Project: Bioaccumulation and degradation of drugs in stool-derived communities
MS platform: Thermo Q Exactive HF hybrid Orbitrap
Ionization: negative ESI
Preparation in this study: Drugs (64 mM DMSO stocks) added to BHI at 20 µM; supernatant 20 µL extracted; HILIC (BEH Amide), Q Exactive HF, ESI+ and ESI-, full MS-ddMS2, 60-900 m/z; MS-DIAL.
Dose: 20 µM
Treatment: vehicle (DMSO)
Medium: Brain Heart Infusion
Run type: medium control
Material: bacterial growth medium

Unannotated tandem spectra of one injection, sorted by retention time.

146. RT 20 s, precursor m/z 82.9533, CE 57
50.9630, int 5
66.9583, int 115
82.9532, int 999

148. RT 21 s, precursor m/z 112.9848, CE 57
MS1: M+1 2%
68.9948, int 999
112.9846, int 39

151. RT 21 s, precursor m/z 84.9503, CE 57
57.8622, int 14
68.9554, int 148
77.7746, int 13
84.9503, int 999

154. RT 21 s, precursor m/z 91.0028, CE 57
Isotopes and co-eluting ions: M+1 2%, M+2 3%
56.1340, int 999
58.6461, int 791
59.1447, int 780
62.6166, int 943
62.9486, int 786
65.5212, int 783
71.7476, int 836
84.5267, int 876
85.2818, int 829
86.4632, int 849

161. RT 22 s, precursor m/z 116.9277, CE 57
73.0283, int 41
77.8919, int 26
99.9249, int 661
100.9253, int 44
116.9277, int 999

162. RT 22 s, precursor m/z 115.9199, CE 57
72.9173, int 62
99.9249, int 795
115.9199, int 999

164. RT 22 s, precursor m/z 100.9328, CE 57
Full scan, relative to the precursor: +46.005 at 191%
80.8784, int 526
100.9329, int 999

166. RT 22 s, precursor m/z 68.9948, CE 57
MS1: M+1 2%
51.0783, int 50
66.0726, int 48
66.2906, int 50
68.9949, int 999

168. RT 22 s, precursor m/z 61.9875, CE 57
51.3928, int 21
55.5319, int 20
57.4830, int 24
61.9874, int 999

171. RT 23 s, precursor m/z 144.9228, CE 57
115.9197, int 999

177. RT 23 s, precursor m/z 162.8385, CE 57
92.9946, int 306
103.4074, int 119
111.1906, int 118
115.6016, int 149
118.9921, int 235
162.8390, int 999

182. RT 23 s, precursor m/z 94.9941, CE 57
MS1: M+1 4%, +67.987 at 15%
53.2939, int 170
62.0797, int 160
68.2397, int 176
94.9942, int 999

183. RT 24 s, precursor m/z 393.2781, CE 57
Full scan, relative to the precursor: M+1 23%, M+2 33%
298.0994, int 999
337.2337, int 840
338.9913, int 754
361.3574, int 842

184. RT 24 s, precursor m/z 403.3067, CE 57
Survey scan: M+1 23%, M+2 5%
73.6368, int 964
80.9409, int 994
99.2382, int 942
224.8030, int 961
227.3396, int 978
282.0927, int 999

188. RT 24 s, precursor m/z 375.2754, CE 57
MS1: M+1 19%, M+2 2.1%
70.2934, int 907
70.8540, int 849
118.1058, int 867
120.5036, int 999
131.2860, int 958
148.9285, int 838
200.6511, int 930
202.0237, int 989

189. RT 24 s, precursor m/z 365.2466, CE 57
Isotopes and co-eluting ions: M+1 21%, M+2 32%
54.3931, int 827
86.5876, int 897
87.8392, int 765
154.3016, int 780
287.9995, int 959
308.9591, int 918
312.0270, int 999

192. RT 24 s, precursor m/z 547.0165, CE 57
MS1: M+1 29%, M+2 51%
59.3776, int 968
74.0511, int 903
102.2856, int 999
107.4029, int 974
137.8738, int 954

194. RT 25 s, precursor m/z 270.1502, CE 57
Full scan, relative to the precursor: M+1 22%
82.0657, int 165
141.0482, int 168
156.0812, int 481
270.1516, int 999

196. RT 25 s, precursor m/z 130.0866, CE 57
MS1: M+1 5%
95.4910, int 61
130.0865, int 999

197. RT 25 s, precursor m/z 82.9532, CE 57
66.9583, int 136
82.9533, int 999

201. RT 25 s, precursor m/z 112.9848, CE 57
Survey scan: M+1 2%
68.9948, int 999
112.9848, int 38

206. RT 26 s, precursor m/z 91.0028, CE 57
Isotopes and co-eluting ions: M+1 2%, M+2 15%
63.0591, int 787
66.8300, int 762
80.9088, int 799
82.2647, int 757
86.9249, int 999

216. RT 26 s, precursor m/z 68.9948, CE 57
56.2205, int 27
56.6880, int 28
66.0862, int 28
68.9948, int 999

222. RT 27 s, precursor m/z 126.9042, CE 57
63.9614, int 64
79.9565, int 999
80.9643, int 532
126.9042, int 395

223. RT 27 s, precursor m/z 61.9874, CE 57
61.9874, int 999

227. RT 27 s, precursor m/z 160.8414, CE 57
79.9564, int 53
81.9521, int 28
116.9277, int 46
160.8415, int 999

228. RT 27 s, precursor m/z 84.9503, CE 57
68.9554, int 139
80.0679, int 8
84.9503, int 999

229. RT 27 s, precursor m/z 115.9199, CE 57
50.0458, int 51
68.9120, int 61
99.9249, int 808
115.9199, int 999

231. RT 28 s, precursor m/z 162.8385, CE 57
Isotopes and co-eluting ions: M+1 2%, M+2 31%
92.9949, int 17
162.8385, int 999

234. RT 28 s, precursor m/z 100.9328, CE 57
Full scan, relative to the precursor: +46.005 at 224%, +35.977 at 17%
59.6509, int 379
75.7335, int 405
78.3906, int 460
100.9328, int 999

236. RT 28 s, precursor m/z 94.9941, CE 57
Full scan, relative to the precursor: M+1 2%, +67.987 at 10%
50.9165, int 80
76.9693, int 127
94.9940, int 999

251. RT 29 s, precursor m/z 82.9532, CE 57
66.9583, int 134
82.9532, int 999

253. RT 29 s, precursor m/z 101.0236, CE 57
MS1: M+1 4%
57.0336, int 408
101.0237, int 999

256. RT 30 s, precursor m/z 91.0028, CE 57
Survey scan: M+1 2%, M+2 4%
59.3131, int 975
70.6005, int 862
76.1429, int 881
81.4781, int 833
82.5195, int 999

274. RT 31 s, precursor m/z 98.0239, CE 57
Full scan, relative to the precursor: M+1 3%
66.5827, int 304
98.0236, int 999

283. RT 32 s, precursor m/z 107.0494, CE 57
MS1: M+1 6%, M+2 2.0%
106.0415, int 53
107.0243, int 13
107.0493, int 999
107.0701, int 22

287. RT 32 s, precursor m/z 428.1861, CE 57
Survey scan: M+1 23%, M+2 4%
116.0972, int 87
130.0863, int 165
183.1495, int 137
200.0381, int 168
227.1392, int 225
428.1867, int 999

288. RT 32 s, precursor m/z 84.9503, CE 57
52.9604, int 8
68.9553, int 145
84.9503, int 999

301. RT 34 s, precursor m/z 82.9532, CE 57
66.9583, int 128
82.9532, int 999

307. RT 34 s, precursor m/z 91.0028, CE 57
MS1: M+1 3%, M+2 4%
53.1917, int 946
58.9517, int 951
84.1745, int 999

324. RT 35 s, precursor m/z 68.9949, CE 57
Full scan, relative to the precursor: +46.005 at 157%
58.3394, int 36
68.9948, int 999

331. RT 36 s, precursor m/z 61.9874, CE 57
51.6757, int 13
53.9499, int 13
57.9076, int 14
58.8584, int 15
58.9861, int 14
61.9874, int 999

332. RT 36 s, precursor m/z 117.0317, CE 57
71.0493, int 999
99.9249, int 92

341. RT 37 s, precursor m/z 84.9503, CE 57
50.2340, int 12
58.4528, int 11
60.4653, int 12
68.8384, int 12
68.9553, int 137
73.3456, int 11
79.5697, int 12
84.9503, int 999

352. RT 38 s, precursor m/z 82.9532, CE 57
66.9583, int 126
82.9532, int 999

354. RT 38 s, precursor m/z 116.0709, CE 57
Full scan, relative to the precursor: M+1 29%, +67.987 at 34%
98.0233, int 131
99.9249, int 999
116.0710, int 994

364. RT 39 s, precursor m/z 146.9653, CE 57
61.9874, int 999
68.9946, int 41
87.9243, int 147
102.9481, int 223
105.9350, int 47
123.9457, int 78

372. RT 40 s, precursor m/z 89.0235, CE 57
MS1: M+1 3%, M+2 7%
55.9112, int 144
89.0237, int 999

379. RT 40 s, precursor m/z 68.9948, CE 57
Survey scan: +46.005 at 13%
50.4398, int 44
58.2192, int 46
68.9948, int 999

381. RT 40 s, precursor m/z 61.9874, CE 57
61.9874, int 999

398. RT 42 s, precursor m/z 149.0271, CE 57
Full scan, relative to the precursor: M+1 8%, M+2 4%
51.7008, int 969
66.8921, int 999
90.1892, int 888

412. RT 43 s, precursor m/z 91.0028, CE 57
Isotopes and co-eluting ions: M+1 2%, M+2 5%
55.4685, int 999
61.3795, int 866
72.5729, int 959

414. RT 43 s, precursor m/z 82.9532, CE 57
66.9582, int 117
82.9532, int 999

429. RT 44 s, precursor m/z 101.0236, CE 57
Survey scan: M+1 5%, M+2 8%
55.0179, int 999

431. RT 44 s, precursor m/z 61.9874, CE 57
61.9874, int 999

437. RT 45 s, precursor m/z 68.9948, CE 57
56.5147, int 27
68.9948, int 999

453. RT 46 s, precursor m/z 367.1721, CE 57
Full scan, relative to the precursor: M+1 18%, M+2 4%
139.0912, int 172
183.0825, int 999
294.3206, int 168
340.7207, int 177

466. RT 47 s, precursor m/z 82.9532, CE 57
66.9583, int 123
82.9532, int 999

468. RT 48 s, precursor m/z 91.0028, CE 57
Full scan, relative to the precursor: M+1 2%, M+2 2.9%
51.8220, int 989
56.7097, int 939
58.7808, int 999
67.7363, int 913
69.0507, int 937

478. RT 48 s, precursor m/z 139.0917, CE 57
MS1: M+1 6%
66.4800, int 88
90.1550, int 95
110.0270, int 97
117.3746, int 85
133.4498, int 92
139.0917, int 999

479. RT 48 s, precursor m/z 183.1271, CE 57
136.0704, int 20
139.0917, int 999
139.1223, int 24

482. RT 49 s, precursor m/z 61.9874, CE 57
61.9874, int 999

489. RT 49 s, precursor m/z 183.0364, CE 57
136.0706, int 20
139.0918, int 999
